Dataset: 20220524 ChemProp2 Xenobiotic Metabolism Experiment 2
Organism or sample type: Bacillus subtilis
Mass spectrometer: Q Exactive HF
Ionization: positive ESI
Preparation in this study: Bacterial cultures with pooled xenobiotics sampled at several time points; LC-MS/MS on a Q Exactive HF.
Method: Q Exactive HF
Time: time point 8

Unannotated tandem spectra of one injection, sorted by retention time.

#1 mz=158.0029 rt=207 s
72.081	6
78.998	8
97.008	38
106.992	22
113.060	4
125.003	100
148.018	5

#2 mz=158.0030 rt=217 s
72.081	5
78.998	8
97.008	36
106.992	21
113.059	5
125.003	100

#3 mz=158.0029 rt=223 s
72.081	5
78.998	8
97.008	37
106.992	24
113.060	6
125.003	100
148.018	3

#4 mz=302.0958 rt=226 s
86.054	5
202.965	5
204.048	41
232.041	32
257.074	100

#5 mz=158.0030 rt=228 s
72.081	6
78.998	8
97.008	37
106.992	23
113.060	5
125.003	100
148.018	4

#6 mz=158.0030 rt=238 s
72.081	5
78.998	9
97.008	36
106.992	23
113.060	5
125.003	100
148.019	4

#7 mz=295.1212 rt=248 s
69.070	4
70.041	82
71.038	7
71.044	11
127.012	100
128.016	74
140.992	4
141.995	4
219.918	3
295.121	22

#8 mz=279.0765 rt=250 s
80.948	10
149.022	8
205.076	39
233.071	50
251.081	100
279.073	56

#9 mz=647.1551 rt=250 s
71.904	4
73.095	4
149.972	14
151.971	6
221.988	11
241.856	5
372.054	22
374.052	56
423.075	11
425.072	22
647.154	100

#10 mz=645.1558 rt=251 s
79.079	5
86.062	6
149.972	40
200.995	6
224.916	10
316.841	6
372.053	91
423.076	27
645.155	100

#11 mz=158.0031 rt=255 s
72.081	7
78.998	8
97.008	38
106.992	20
113.060	5
125.003	100
148.019	5

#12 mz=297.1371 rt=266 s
70.041	100
71.038	7
71.044	16
79.917	6
91.058	6
127.012	74
128.016	52
167.043	9
224.904	11
224.926	8
275.731	6
283.029	10
297.136	15

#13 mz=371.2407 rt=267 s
73.047	8
91.058	10
224.914	7
266.731	6
329.194	10
371.240	100

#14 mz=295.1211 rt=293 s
70.041	100
71.038	8
71.044	16
127.012	15
128.016	11
295.121	11

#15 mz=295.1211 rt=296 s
70.041	100
71.038	12
71.044	25
127.012	13
128.016	15
129.019	5

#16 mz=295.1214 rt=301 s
70.041	100
71.038	7
71.044	18
127.013	16
128.016	11
295.121	7

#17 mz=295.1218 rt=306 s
65.961	3
70.041	100
71.038	7
71.044	17
78.982	3
80.948	5
127.012	12
128.016	12
159.052	4
171.024	3
197.095	4
224.900	5
228.150	4
295.120	8

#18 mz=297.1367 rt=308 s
70.041	100
71.038	8
71.044	16
127.012	10
128.016	7
297.137	7

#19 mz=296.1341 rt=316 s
70.041	100
127.013	11
145.190	3
204.172	3
238.859	4
296.133	5

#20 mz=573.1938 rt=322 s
198.974	100
218.251	17
218.278	22
303.340	6
423.186	14
515.234	45

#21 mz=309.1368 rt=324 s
70.041	100
71.037	7
71.044	19
80.949	4
123.024	55
127.012	18
128.016	9
200.927	3
213.055	6
224.933	6
309.135	26

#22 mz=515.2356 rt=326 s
124.937	6
198.974	100
423.188	97
515.235	14

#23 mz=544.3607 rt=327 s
57.070	11
74.097	100
225.179	4
246.037	4
299.257	13

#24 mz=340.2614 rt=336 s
57.070	14
66.055	4
74.097	100
98.985	54
155.047	6
219.911	4
224.924	5

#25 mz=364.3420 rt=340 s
57.071	10
74.097	100
219.857	14

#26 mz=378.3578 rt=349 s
57.070	10
74.097	100
121.102	5
121.900	5
125.050	5
157.034	6

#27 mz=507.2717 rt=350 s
217.885	100
217.912	77
303.334	28

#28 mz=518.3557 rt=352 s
137.069	52
218.175	19
218.202	5
218.271	3
267.837	4
303.338	4
518.357	100

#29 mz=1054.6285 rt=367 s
73.967	4
224.962	8
257.146	5
269.087	4
289.148	8
365.248	9
366.257	10
369.138	9
370.144	7
671.453	6
672.454	8
689.471	5
711.437	13
712.443	10
731.426	6
1018.579	6
1036.608	26
1054.627	100

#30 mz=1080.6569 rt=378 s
120.069	5
224.967	4
286.114	9
289.151	11
365.251	18
369.138	14
453.243	13
476.286	5
498.269	7
698.483	14
711.402	6
716.489	4
720.461	4
729.415	6
738.474	24
1044.631	5
1062.640	24
1080.655	100
